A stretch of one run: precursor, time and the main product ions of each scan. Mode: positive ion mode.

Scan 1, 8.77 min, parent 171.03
above 50% of base peak: 97.0077, 130.0080, 148.0186. 15-50%: 120.0237. 4-15%: 78.9973. below 4%: 102.0130.

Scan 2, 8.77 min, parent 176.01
above 50% of base peak: 125.0026. 15-50%: 97.0077, 106.9920, 158.0031, 176.0136. 4-15%: 78.9973, 148.0186, 166.0293. below 4%: 130.0080, 138.0342.

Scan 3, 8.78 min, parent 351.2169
above 50% of base peak: 235.1332. 15-50%: 351.2165. 4-15%: 107.0857, 119.0860, 151.0758, 175.1123, 189.1274, 207.1387, 319.2266. below 4%: 81.0703, 93.0700, 95.0858, 109.0650, 109.1014, 121.1010, 123.0805, 133.1012, 145.1011, 149.0961, 179.0702, 217.1228, 319.1557.

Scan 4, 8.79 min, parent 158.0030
above 50% of base peak: 125.0024. 15-50%: 97.0076, 106.9919. 4-15%: 78.9972. below 4%: 148.0184.

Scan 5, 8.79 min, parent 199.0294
above 50% of base peak: 125.0025. 15-50%: 97.0076, 106.9919, 158.0029, 176.0134. 4-15%: 78.9972, 148.0185.

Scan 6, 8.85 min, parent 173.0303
above 50% of base peak: 122.0192, 150.0142. 15-50%: 132.0036. 4-15%: 99.0033, 173.0302.

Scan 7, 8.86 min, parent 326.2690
above 50% of base peak: 308.2582. 15-50%: 82.0654, 110.0602, 181.1590. 4-15%: 80.0498, 81.0702, 83.0858, 93.0701, 94.0652, 97.1013, 112.0759, 278.2477, 290.2477, 302.9460, 326.2704. below 4%: 95.0494, 95.0856, 119.0857.

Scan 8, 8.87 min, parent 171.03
above 50% of base peak: 97.0077, 130.0081, 148.0187. 15-50%: 120.0237. 4-15%: 78.9973. below 4%: 102.0131.

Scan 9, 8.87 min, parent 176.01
above 50% of base peak: 125.0026. 15-50%: 97.0077, 106.9920, 158.0031, 176.0136. 4-15%: 78.9973, 148.0187, 166.0293. below 4%: 130.0080, 138.0342.

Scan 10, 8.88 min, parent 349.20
above 50% of base peak: 139.0757, 257.1540, 331.1902, 349.2007. 15-50%: 93.0700, 95.0857, 107.0857, 109.0649, 109.1014, 121.1014, 133.1016, 145.1013, 147.1169, 157.1010, 159.1169, 161.0962, 171.1175, 173.0965, 175.1120, 183.1167, 193.0864, 197.1331, 203.1068, 211.1485, 219.1019, 221.1172, 229.1224, 247.0959, 265.1078, 269.1900, 271.1690, 275.1643, 276.1723, 285.1846, 303.1950, 313.1797.

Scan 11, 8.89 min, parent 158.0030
above 50% of base peak: 125.0025. 15-50%: 97.0076, 106.9919. 4-15%: 78.9972. below 4%: 148.0185.

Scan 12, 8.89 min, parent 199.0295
above 50% of base peak: 125.0025. 15-50%: 97.0076, 106.9920, 158.0030, 176.0135. 4-15%: 78.9972, 148.0186.

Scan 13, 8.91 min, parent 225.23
above 50% of base peak: 151.0286. 15-50%: 149.0237, 150.0270, 179.0603. 4-15%: 154.1592, 177.0549, 178.0582, 225.2330. below 4%: 140.1436, 196.9621, 214.9726.

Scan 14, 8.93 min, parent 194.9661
above 50% of base peak: 149.0237, 194.9664. 4-15%: 150.9765, 166.9715, 184.9820. below 4%: 132.0065, 156.9868.

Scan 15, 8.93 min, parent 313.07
above 50% of base peak: 149.0235. 15-50%: 177.0548, 257.0040. 4-15%: 105.0336, 187.0347, 203.0296, 213.0145, 213.0502, 229.0091, 257.0398, 313.0659. below 4%: 99.0033.

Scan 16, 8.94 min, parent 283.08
above 50% of base peak: 195.0125, 211.0547, 229.0653. 15-50%: 105.0336, 149.0236, 183.0235, 186.0075, 201.0340, 211.0204, 223.0443, 229.0302, 239.0496, 255.0445, 257.0602. 4-15%: 130.0101, 173.0391, 177.0548, 185.0394, 209.0285, 213.0342, 214.0389, 234.0706, 239.0861, 251.0753. below 4%: 121.0045, 204.0182, 227.0134, 242.0700.

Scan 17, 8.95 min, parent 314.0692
above 50% of base peak: 149.0236, 150.0269, 178.0583. 15-50%: 177.0549, 257.0039, 258.0072, 258.0432, 314.0695. 4-15%: 99.0034, 105.0336, 106.0370, 187.0349, 188.0382, 203.0298, 214.0180, 214.0536, 229.0091, 230.0127, 257.0399. below 4%: 204.0333, 213.0144.

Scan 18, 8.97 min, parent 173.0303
above 50% of base peak: 122.0193, 150.0142. 15-50%: 132.0036. 4-15%: 99.0033, 173.0302.

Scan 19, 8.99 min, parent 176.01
above 50% of base peak: 125.0026. 15-50%: 97.0077, 106.9920, 158.0031, 166.0293, 176.0136. 4-15%: 148.0186. below 4%: 78.9972, 130.0085, 138.0342.

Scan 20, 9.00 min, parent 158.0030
above 50% of base peak: 125.0024. 15-50%: 97.0076, 106.9919. 4-15%: 78.9972. below 4%: 148.0184.

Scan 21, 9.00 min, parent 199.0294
above 50% of base peak: 125.0025. 15-50%: 97.0076, 106.9919, 158.0030, 176.0134. 4-15%: 78.9972, 148.0185.

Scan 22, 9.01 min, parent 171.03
above 50% of base peak: 97.0077, 130.0081, 148.0186. 15-50%: 120.0237. 4-15%: 78.9973. below 4%: 102.0130.

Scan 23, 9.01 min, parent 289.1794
above 50% of base peak: 271.1692, 289.1795. 15-50%: 149.0600, 151.0757. 4-15%: 81.0702, 93.0700, 95.0855, 107.0856, 109.0650, 119.0857, 121.1013, 131.0856, 133.1012, 135.0806, 137.0963, 145.1012, 147.0806, 147.1175, 149.0963, 157.1014, 159.1170, 161.0965, 171.1171, 173.0965, 177.0914, 185.1325, 187.1120, 189.1279, 191.1063, 213.1282, 215.1076, 224.9278, 229.1237, 229.1590, 243.1384, 243.1743.

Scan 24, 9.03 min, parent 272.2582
above 50% of base peak: 254.2481. 15-50%: 100.0758, 272.2587. 4-15%: 86.0602.

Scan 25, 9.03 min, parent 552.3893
above 50% of base peak: 552.3904. 15-50%: 95.0492, 236.1649, 310.2015, 534.3785. 4-15%: 123.0806, 156.1020, 292.1909, 478.3572. below 4%: 83.0491, 90.0705, 93.0702, 95.0857, 102.0550, 105.0702, 109.0647, 119.0858, 121.0647, 121.1018, 131.0852, 135.0811, 145.1014, 159.1172, 161.0959, 184.0740, 447.3470, 460.1840, 516.3702.

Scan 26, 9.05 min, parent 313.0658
above 50% of base peak: 149.0236. 15-50%: 177.0549, 257.0028. 4-15%: 187.0349, 229.0092, 257.0389, 313.0642. below 4%: 203.0294, 213.0505.

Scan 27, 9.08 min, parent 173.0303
above 50% of base peak: 122.0193, 150.0142. 15-50%: 132.0036. 4-15%: 99.0033, 173.0302.

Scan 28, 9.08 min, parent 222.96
above 50% of base peak: 149.0236. 15-50%: 177.0549, 222.9615. 4-15%: 178.9714. below 4%: 176.9809, 199.9968.

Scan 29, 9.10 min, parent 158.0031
above 50% of base peak: 125.0024. 15-50%: 97.0076, 106.9919. 4-15%: 78.9972. below 4%: 148.0184.

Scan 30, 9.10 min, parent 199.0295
above 50% of base peak: 125.0025. 15-50%: 97.0076, 106.9919, 158.0030, 176.0134. 4-15%: 78.9972, 148.0185.

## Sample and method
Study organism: Pseudonitzschia
Instrument: Q-Exactive
Run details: extract: unfiltered; material: coastal seawater dissolved organic matter; setting: coastal seawater site
Dataset: Pseudonitzschia Metabolomes
